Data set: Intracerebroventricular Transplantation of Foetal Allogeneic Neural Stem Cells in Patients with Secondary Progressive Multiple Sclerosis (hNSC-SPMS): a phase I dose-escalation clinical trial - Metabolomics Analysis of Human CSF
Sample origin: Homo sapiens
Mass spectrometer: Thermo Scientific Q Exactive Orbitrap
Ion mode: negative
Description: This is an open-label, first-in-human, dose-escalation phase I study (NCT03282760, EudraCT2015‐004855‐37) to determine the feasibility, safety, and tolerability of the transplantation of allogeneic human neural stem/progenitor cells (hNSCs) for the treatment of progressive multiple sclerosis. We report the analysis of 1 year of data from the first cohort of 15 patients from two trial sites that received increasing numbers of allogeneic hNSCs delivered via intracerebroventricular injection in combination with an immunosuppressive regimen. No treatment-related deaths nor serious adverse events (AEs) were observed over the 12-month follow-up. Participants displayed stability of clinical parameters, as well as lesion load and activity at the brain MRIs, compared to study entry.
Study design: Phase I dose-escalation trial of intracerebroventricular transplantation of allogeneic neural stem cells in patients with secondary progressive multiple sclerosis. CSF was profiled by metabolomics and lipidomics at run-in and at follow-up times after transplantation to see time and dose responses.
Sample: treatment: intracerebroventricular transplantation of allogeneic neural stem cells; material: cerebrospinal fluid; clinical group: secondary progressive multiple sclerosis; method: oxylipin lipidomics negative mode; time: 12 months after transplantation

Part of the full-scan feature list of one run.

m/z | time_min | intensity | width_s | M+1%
148.9178 | 1.91 | 3.5e4 | 134 | -
132.9224 | 1.92 | 6.6e4 | 79 | -
192.9284 | 1.92 | 6.6e4 | 139 | -
204.1140 | 1.93 | 5.1e4 | 64 | -
225.0740 | 1.93 | 4.2e4 | 6 | -
365.8884 | 1.93 | 2.4e4 | 13 | -
157.0862 | 1.94 | 2.4e5 | 9 | 9
243.0182 | 1.94 | 6.7e4 | 4 | -
200.1288 | 1.95 | 4.3e4 | 5 | -
197.0816 | 1.95 | 2.8e4 | 36 | -
118.9316 | 1.95 | 2.2e4 | 36 | -
261.1355 | 1.96 | 4.3e4 | 41 | -
236.1406 | 1.97 | 4.7e4 | 68 | -
326.9036 | 1.97 | 2.3e4 | 19 | -
136.8935 | 1.97 | 3.7e4 | 83 | -
131.0352 | 1.98 | 5.8e4 | 2 | -
707.7641 | 1.98 | 2.2e4 | 3 | -
219.8453 | 1.99 | 2.8e4 | 16 | -
180.9168 | 1.99 | 2.5e4 | 12 | -
696.7728 | 1.99 | 8.2e4 | 5 | 92
213.0772 | 2.01 | 3.8e4 | 28 | -
345.1559 | 2.01 | 2.7e4 | 6 | -
216.8535 | 2.02 | 3.6e4 | 41 | -
583.2570 | 2.02 | 3.0e4 | 2 | -
598.0079 | 2.02 | 2.2e4 | 18 | -
146.9224 | 2.04 | 7.4e4 | 6 | -
273.0984 | 2.05 | 4.1e4 | 22 | -
288.0895 | 2.05 | 2.6e4 | 2 | -
224.0927 | 2.07 | 3.0e4 | 15 | -
617.7376 | 2.07 | 2.6e4 | 4 | -
297.1346 | 2.07 | 5.3e4 | 7 | -
178.9933 | 2.07 | 2.2e4 | 14 | -
343.1402 | 2.08 | 4.7e4 | 4 | -
231.9315 | 2.08 | 4.0e4 | 144 | -
173.0813 | 2.09 | 8.5e4 | 79 | -
144.9225 | 2.09 | 4.5e4 | 99 | -
276.0783 | 2.10 | 2.3e4 | 2 | -
239.9494 | 2.11 | 2.4e4 | 8 | -
249.9783 | 2.11 | 2.1e5 | 9 | 9
543.2819 | 2.12 | 3.8e4 | 3 | -
236.9122 | 2.12 | 2.3e4 | 17 | -
185.0422 | 2.14 | 2.4e4 | 12 | -
300.9345 | 2.15 | 3.5e4 | 5 | -
171.0193 | 2.15 | 3.3e4 | 148 | -
324.9248 | 2.15 | 2.7e4 | 7 | -
258.1713 | 2.15 | 2.2e4 | 3 | -
254.9370 | 2.15 | 1.7e5 | 5 | -
301.9318 | 2.15 | 1.1e5 | 6 | -
355.0474 | 2.15 | 8.3e4 | 3 | -
146.9224 | 2.15 | 8.0e4 | 17 | -
135.0441 | 2.15 | 7.3e4 | 150 | -
256.9338 | 2.15 | 6.7e4 | 5 | -
223.9739 | 2.15 | 4.2e4 | 3 | -
127.0390 | 2.15 | 4.0e4 | 101 | -
297.2439 | 2.15 | 3.4e4 | 133 | -
315.9295 | 2.15 | 3.3e4 | 5 | -
246.9669 | 2.15 | 2.8e4 | 3 | -
324.0158 | 2.15 | 2.5e4 | 5 | -
315.1453 | 2.15 | 2.5e4 | 17 | -
143.0339 | 2.15 | 2.2e4 | 22 | -
292.9866 | 2.15 | 2.2e4 | 9 | -
211.0460 | 2.16 | 2.4e5 | 3 | -
220.9756 | 2.16 | 2.3e5 | 4 | -
281.0102 | 2.16 | 1.9e5 | 5 | -
382.0056 | 2.16 | 1.7e5 | 3 | 20
419.9777 | 2.16 | 1.4e5 | 3 | 26
307.9481 | 2.16 | 1.4e5 | 5 | -
451.9885 | 2.16 | 1.4e5 | 3 | 35
291.9032 | 2.16 | 1.0e5 | 5 | -
310.9315 | 2.16 | 8.4e4 | 4 | -
265.9651 | 2.16 | 7.4e4 | 4 | -
407.9844 | 2.16 | 6.7e4 | 4 | -
224.0315 | 2.16 | 6.4e4 | 3 | -
375.0535 | 2.16 | 6.4e4 | 3 | -
278.9945 | 2.16 | 5.9e4 | 4 | -
262.9702 | 2.16 | 4.3e4 | 4 | -
209.0789 | 2.16 | 4.3e4 | 14 | -
308.9928 | 2.16 | 4.2e4 | 4 | -
335.8888 | 2.16 | 3.9e4 | 5 | -
150.0120 | 2.16 | 3.8e4 | 4 | -
305.9691 | 2.16 | 2.7e4 | 3 | -
312.9344 | 2.16 | 2.6e4 | 2 | -
285.1347 | 2.16 | 2.6e4 | 27 | -
190.9494 | 2.16 | 2.5e4 | 33 | -
241.2172 | 2.16 | 2.5e4 | 84 | -
301.0059 | 2.16 | 2.5e4 | 1 | -
443.9574 | 2.16 | 2.4e4 | 3 | -
513.9586 | 2.16 | 2.3e4 | 2 | -
256.0099 | 2.16 | 2.3e4 | 3 | -
586.9824 | 2.16 | 2.2e4 | 19 | -
431.9617 | 2.17 | 2.1e5 | 4 | 19
289.9062 | 2.17 | 1.4e5 | 5 | -
253.0151 | 2.17 | 1.1e5 | 4 | -
166.0434 | 2.17 | 8.9e4 | 30 | -
247.9633 | 2.17 | 7.1e4 | 6 | -
227.0925 | 2.17 | 5.5e4 | 15 | -
267.9642 | 2.17 | 5.0e4 | 4 | -
308.9307 | 2.17 | 4.9e4 | 4 | -
307.9323 | 2.17 | 4.6e4 | 3 | -
496.0149 | 2.17 | 3.8e4 | 3 | -
304.9329 | 2.17 | 3.6e4 | 3 | -
441.9594 | 2.17 | 3.6e4 | 3 | -
271.1192 | 2.17 | 3.3e4 | 31 | -
381.0265 | 2.17 | 3.2e4 | 4 | -
680.0784 | 2.17 | 2.7e4 | 3 | -
229.0114 | 2.17 | 2.7e4 | 4 | -
253.9737 | 2.17 | 2.6e4 | 5 | -
272.9738 | 2.17 | 2.4e4 | 3 | -
227.2015 | 2.17 | 2.4e4 | 87 | -
212.0453 | 2.17 | 2.4e4 | 2 | -
299.9348 | 2.17 | 2.8e5 | 6 | -
255.0109 | 2.17 | 2.5e5 | 5 | -
307.9844 | 2.17 | 2.2e5 | 6 | -
349.9174 | 2.17 | 5.7e4 | 5 | -
322.0000 | 2.17 | 4.7e4 | 6 | -
241.1084 | 2.17 | 4.5e4 | 25 | -
279.0309 | 2.17 | 4.2e4 | 5 | -
499.9496 | 2.17 | 4.2e4 | 4 | -
266.9627 | 2.17 | 4.0e4 | 4 | -
209.0667 | 2.17 | 3.6e4 | 78 | -
315.9200 | 2.17 | 3.2e4 | 5 | -
255.1242 | 2.17 | 3.1e4 | 30 | -
293.9688 | 2.17 | 2.9e4 | 5 | -
306.9310 | 2.17 | 2.6e4 | 2 | -
308.9836 | 2.17 | 2.6e4 | 5 | -
270.2158 | 2.17 | 2.6e4 | 90 | -
265.9743 | 2.17 | 2.2e4 | 6 | -
541.2661 | 2.18 | 1.5e5 | 3 | 31
355.9876 | 2.18 | 1.3e5 | 6 | 20
281.9687 | 2.18 | 1.1e5 | 7 | -
310.9632 | 2.18 | 1.0e5 | 6 | -
359.9463 | 2.18 | 9.6e4 | 6 | -
227.0156 | 2.18 | 6.1e4 | 4 | -
307.9688 | 2.18 | 6.0e4 | 5 | -
155.1069 | 2.18 | 3.0e4 | 20 | -
151.0392 | 2.18 | 3.0e4 | 35 | -
112.9980 | 2.18 | 2.8e4 | 72 | -
297.9394 | 2.18 | 2.5e4 | 5 | -
232.9756 | 2.18 | 2.4e4 | 18 | -
243.1239 | 2.18 | 7.4e4 | 13 | -
311.9606 | 2.18 | 5.9e4 | 8 | -
169.0863 | 2.18 | 4.4e4 | 57 | -
383.1539 | 2.18 | 4.0e4 | 2 | -
345.9587 | 2.18 | 3.3e4 | 8 | -
377.9511 | 2.18 | 2.6e4 | 7 | -
121.0284 | 2.20 | 1.3e5 | 178 | -
257.1034 | 2.20 | 4.5e4 | 25 | -
178.9484 | 2.20 | 2.4e4 | 87 | -
422.0709 | 2.20 | 5.8e4 | 2 | 30
407.2080 | 2.20 | 5.0e4 | 2 | -
137.0234 | 2.20 | 3.6e4 | 112 | -
225.1131 | 2.20 | 3.4e4 | 34 | -
348.0338 | 2.21 | 4.9e4 | 3 | -
329.9730 | 2.21 | 4.0e4 | 3 | -
185.0997 | 2.21 | 2.7e4 | 2 | -
271.9401 | 2.21 | 2.5e4 | 6 | -
327.9758 | 2.22 | 7.0e4 | 4 | -
211.0974 | 2.22 | 4.9e4 | 13 | -
168.9886 | 2.22 | 3.2e4 | 16 | -
167.1069 | 2.22 | 2.6e4 | 6 | -
409.2237 | 2.22 | 2.5e4 | 2 | -
213.1130 | 2.22 | 5.3e4 | 25 | -
275.1508 | 2.23 | 2.3e4 | 5 | -
145.0860 | 2.24 | 6.9e4 | 95 | -
594.1235 | 2.24 | 3.1e4 | 128 | -
214.1446 | 2.24 | 3.2e5 | 3 | 10
125.0961 | 2.24 | 2.8e4 | 25 | -
282.1327 | 2.24 | 2.3e4 | 3 | -
539.2502 | 2.25 | 1.4e5 | 3 | 37
168.0295 | 2.25 | 4.4e4 | 3 | -
188.1003 | 2.25 | 3.0e4 | 13 | -
141.0911 | 2.25 | 2.6e4 | 44 | -
216.9665 | 2.25 | 2.5e4 | 88 | -
283.1190 | 2.25 | 2.2e4 | 19 | -
339.9561 | 2.25 | 3.1e5 | 3 | 11
535.9970 | 2.25 | 2.6e5 | 2 | 41
277.0158 | 2.25 | 2.6e5 | 3 | -
365.9039 | 2.25 | 2.0e5 | 3 | 16
331.9244 | 2.25 | 1.9e5 | 3 | -
242.0378 | 2.25 | 1.8e5 | 3 | -
243.0358 | 2.25 | 1.7e5 | 3 | -
287.0447 | 2.25 | 1.7e5 | 3 | -
226.0065 | 2.25 | 1.5e5 | 3 | -
223.3762 | 2.25 | 1.4e5 | 2 | -
340.9646 | 2.25 | 1.4e5 | 3 | 20
227.0042 | 2.25 | 1.2e5 | 3 | -
279.0128 | 2.25 | 1.1e5 | 3 | -
485.9779 | 2.25 | 1.1e5 | 3 | -
222.6781 | 2.25 | 9.6e4 | 2 | -
311.0029 | 2.25 | 9.3e4 | 3 | -
459.9992 | 2.25 | 9.2e4 | 2 | -
343.9621 | 2.25 | 8.8e4 | 3 | -
330.9262 | 2.25 | 7.6e4 | 3 | -
498.0938 | 2.25 | 6.9e4 | 83 | -
291.0162 | 2.25 | 6.8e4 | 3 | -
168.1022 | 2.25 | 5.3e4 | 58 | -
296.9590 | 2.25 | 5.3e4 | 3 | -
330.9357 | 2.25 | 4.8e4 | 3 | -
551.1484 | 2.25 | 4.8e4 | 83 | -
309.0141 | 2.25 | 4.6e4 | 3 | -
